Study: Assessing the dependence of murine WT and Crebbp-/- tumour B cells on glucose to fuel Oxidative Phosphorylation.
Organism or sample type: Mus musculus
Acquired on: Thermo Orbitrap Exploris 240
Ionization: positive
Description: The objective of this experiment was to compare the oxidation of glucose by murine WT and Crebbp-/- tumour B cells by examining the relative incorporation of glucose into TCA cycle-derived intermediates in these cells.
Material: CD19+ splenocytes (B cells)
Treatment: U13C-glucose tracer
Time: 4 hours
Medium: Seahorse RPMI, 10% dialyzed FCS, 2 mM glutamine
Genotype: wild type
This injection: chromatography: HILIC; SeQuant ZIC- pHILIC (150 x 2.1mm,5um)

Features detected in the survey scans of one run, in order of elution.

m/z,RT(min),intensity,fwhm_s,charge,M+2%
490.426,19.25,6.6e4,14,-,-
212.164,19.25,6.6e4,16,-,-
311.258,19.25,6.5e4,20,-,-
311.164,19.25,6.4e4,17,-,-
223.169,19.25,6.1e4,22,-,-
317.186,19.25,5.8e4,19,-,-
275.258,19.25,5.0e4,7,-,-
239.164,19.25,4.8e4,9,-,-
309.279,19.25,4.6e4,10,-,-
314.305,19.25,4.5e4,20,-,-
107.070,19.25,4.4e4,16,-,-
229.191,19.25,4.3e4,17,-,-
281.211,19.25,4.0e4,23,-,-
342.300,19.25,4.0e4,8,-,-
95.061,19.27,8.9e5,51,-,-
371.316,19.27,3.4e5,19,-,-
372.347,19.27,1.8e5,18,1,-
312.326,19.27,1.7e5,19,-,-
214.180,19.27,1.6e5,20,-,-
315.123,19.27,1.6e5,17,-,-
354.337,19.27,1.3e5,9,-,-
261.160,19.27,1.3e5,21,-,-
342.218,19.27,1.1e5,13,-,-
280.264,19.27,1.0e5,19,-,-
380.337,19.27,1.0e5,19,-,-
288.253,19.27,8.6e4,18,-,-
428.205,19.27,8.1e4,11,-,-
271.227,19.27,7.1e4,25,-,-
237.185,19.27,6.9e4,19,-,-
272.222,19.27,6.2e4,19,-,-
556.442,19.27,5.9e4,21,-,-
300.253,19.27,5.5e4,24,-,-
238.180,19.27,5.4e4,17,-,-
279.232,19.27,5.2e4,19,-,-
328.285,19.27,4.5e4,13,-,-
293.248,19.27,4.3e4,20,-,-
301.216,19.27,4.3e4,13,-,-
218.165,19.27,4.2e4,8,-,-
375.189,19.27,4.1e4,11,-,-
225.221,19.27,4.0e4,19,-,-
270.279,19.27,3.8e4,12,-,-
178.159,19.28,3.3e5,19,1,-
425.363,19.28,3.0e5,19,1,-
331.202,19.28,1.6e5,21,-,-
193.159,19.28,1.2e5,21,-,-
166.975,19.28,1.1e5,27,-,-
329.211,19.28,1.0e5,19,-,-
329.154,19.28,8.3e4,11,-,-
267.232,19.28,8.3e4,16,-,-
253.216,19.28,8.1e4,17,-,-
249.185,19.28,7.2e4,19,-,-
216.196,19.28,7.1e4,17,-,-
354.206,19.28,6.6e4,12,-,-
370.332,19.28,5.9e4,20,-,-
376.319,19.28,5.7e4,8,-,-
161.096,19.28,5.5e4,19,-,-
285.243,19.28,5.3e4,24,-,-
339.326,19.28,5.2e4,17,-,-
328.321,19.28,4.8e4,21,-,-
182.118,19.28,4.7e4,10,-,-
166.086,19.28,4.5e4,25,-,-
333.300,19.28,4.4e4,17,-,-
268.227,19.28,4.0e4,16,-,-
250.178,19.30,2.2e5,13,-,-
297.160,19.30,2.0e5,20,-,-
212.143,19.30,1.8e5,12,-,-
226.159,19.30,1.8e5,16,-,-
267.175,19.30,1.3e5,16,-,-
313.191,19.30,1.2e5,19,-,-
243.149,19.30,1.2e5,18,-,-
413.266,19.30,1.1e5,12,-,-
447.346,19.30,1.1e5,18,-,-
285.185,19.30,8.9e4,18,-,-
230.118,19.30,6.9e4,22,-,-
225.185,19.30,6.8e4,20,-,-
258.206,19.30,5.8e4,20,-,-
215.164,19.30,4.7e4,25,-,-
271.206,19.30,4.4e4,10,-,-
172.170,19.30,4.3e4,9,-,-
179.118,19.30,4.2e4,17,-,-
290.284,19.30,4.0e4,11,-,-
230.203,19.30,4.0e4,15,-,-
684.203,19.32,4.6e5,15,1,-
758.222,19.32,2.6e5,15,1,55
612.181,19.32,1.6e5,21,1,-
198.128,19.32,1.4e5,12,-,-
227.212,19.32,1.1e5,18,-,-
687.201,19.32,9.9e4,12,1,-
681.484,19.32,9.7e4,12,-,-
340.357,19.32,8.7e4,18,-,-
283.169,19.32,8.0e4,13,-,-
257.165,19.32,7.6e4,16,-,-
269.190,19.32,7.0e4,14,-,-
294.206,19.32,6.3e4,18,-,-
433.331,19.32,5.4e4,18,-,-
452.881,19.32,3.9e4,28,-,-
147.092,19.33,7.1e5,24,-,-
210.185,19.33,1.4e5,17,-,-
280.170,19.33,8.0e4,17,-,-
96.064,19.33,5.2e4,46,-,-
298.090,19.35,6.6e4,21,-,-
832.241,19.36,1.5e5,17,-,-
311.056,19.36,7.4e4,9,-,-
647.459,19.36,5.9e4,14,-,-
180.102,19.38,1.0e5,17,-,-
181.170,19.38,4.4e4,9,-,-
98.071,19.39,2.1e5,4,-,-
85.076,19.39,2.0e5,4,-,-
103.087,19.39,1.7e5,4,-,-
515.988,19.39,6.0e4,21,-,-
833.242,19.41,1.1e5,16,1,44
223.075,19.41,4.4e4,8,-,-
232.112,19.44,4.8e5,10,1,-
274.274,19.44,1.7e5,12,1,-
246.243,19.47,5.1e4,13,-,-
85.076,19.49,3.2e5,4,-,-
103.087,19.49,2.5e5,4,-,-
194.102,19.49,1.1e5,73,-,-
176.092,19.52,9.2e4,164,-,-
276.108,19.54,9.1e4,91,-,-
400.888,19.54,6.2e4,37,-,-
322.910,19.57,4.9e4,40,-,-
172.072,19.61,5.1e4,5,-,-
194.085,19.62,5.2e5,10,-,-
329.280,19.62,1.0e5,46,-,-
369.348,19.64,9.6e4,20,-,-
291.127,19.70,9.8e4,95,-,-
101.071,19.72,1.7e5,14,-,-
103.087,19.73,5.1e5,6,-,-
119.082,19.73,2.4e5,12,-,-
195.123,19.78,5.3e4,17,-,-
172.072,19.78,5.0e4,36,-,-
124.087,19.81,2.3e5,6,-,-
97.076,19.81,5.1e4,16,-,-
115.087,19.81,4.5e4,10,-,-
98.071,19.83,6.3e5,6,-,-
122.071,19.84,9.0e4,9,-,-
110.071,19.84,8.9e4,14,-,-
125.082,19.84,8.1e4,12,-,-
126.103,19.84,7.3e4,19,-,-
76.039,19.84,5.1e4,8,-,-
86.079,19.84,4.9e4,10,-,-
86.084,19.84,4.8e4,12,-,-
137.082,19.84,4.4e4,11,-,-
258.097,19.88,1.2e5,123,-,-
195.123,19.88,5.7e4,6,-,-
194.085,19.92,4.9e5,9,-,-
214.253,19.92,7.4e4,74,-,-
242.284,19.92,6.2e4,56,-,-
195.123,20.00,7.7e4,13,-,-
85.076,20.04,7.7e5,4,-,-
103.087,20.04,3.6e5,4,-,-
194.085,20.05,5.0e5,9,-,-
112.087,20.10,8.7e5,80,-,-
98.071,20.16,4.2e5,4,-,-
119.082,20.16,2.3e5,9,-,-
76.039,20.16,4.5e4,15,-,-
195.123,20.18,7.6e4,8,-,-
194.085,20.21,5.0e5,6,-,-
103.087,20.21,4.0e5,4,-,-
125.082,20.21,6.5e4,12,-,-
85.076,20.23,8.3e5,4,-,-
124.087,20.23,1.4e5,8,-,-
110.071,20.23,7.5e4,4,-,-
122.071,20.23,7.0e4,14,-,-
212.090,20.31,8.7e4,21,-,-
124.087,20.38,1.8e5,5,-,-
101.071,20.38,1.8e5,5,-,-
110.071,20.38,9.0e4,8,-,-
103.087,20.40,4.6e5,4,-,-
98.071,20.40,2.9e5,6,-,-
172.072,20.42,6.7e4,22,-,-
215.094,20.50,4.2e4,23,-,-
212.099,20.51,2.1e5,6,-,-
85.076,20.53,7.3e5,4,-,-
194.085,20.53,5.4e5,8,-,-
212.089,20.56,9.2e4,17,-,-
285.181,20.57,4.0e4,154,-,-
161.111,20.62,4.7e4,10,-,-
124.087,20.64,3.2e5,8,-,-
194.085,20.65,5.4e5,9,-,-
119.082,20.65,2.5e5,11,-,-
101.071,20.65,1.6e5,8,-,-
87.055,20.65,5.6e4,11,-,-
144.077,20.67,5.0e4,8,-,-
110.071,20.68,1.0e5,16,-,-
98.071,20.72,7.8e5,8,-,-
103.087,20.72,6.4e5,8,-,-
126.103,20.72,7.8e4,10,-,-
115.087,20.72,5.9e4,12,-,-
175.133,20.73,3.9e4,10,-,-
151.123,20.75,2.0e5,94,-,-
212.089,20.75,8.7e4,22,-,-
194.085,20.76,5.4e5,9,-,-
103.087,20.80,4.9e5,4,-,-
98.071,20.80,3.4e5,4,-,-
124.087,20.80,1.7e5,4,-,-
171.116,20.80,3.9e4,10,-,-
194.085,20.86,5.6e5,9,-,-
195.123,20.87,9.6e4,44,-,-
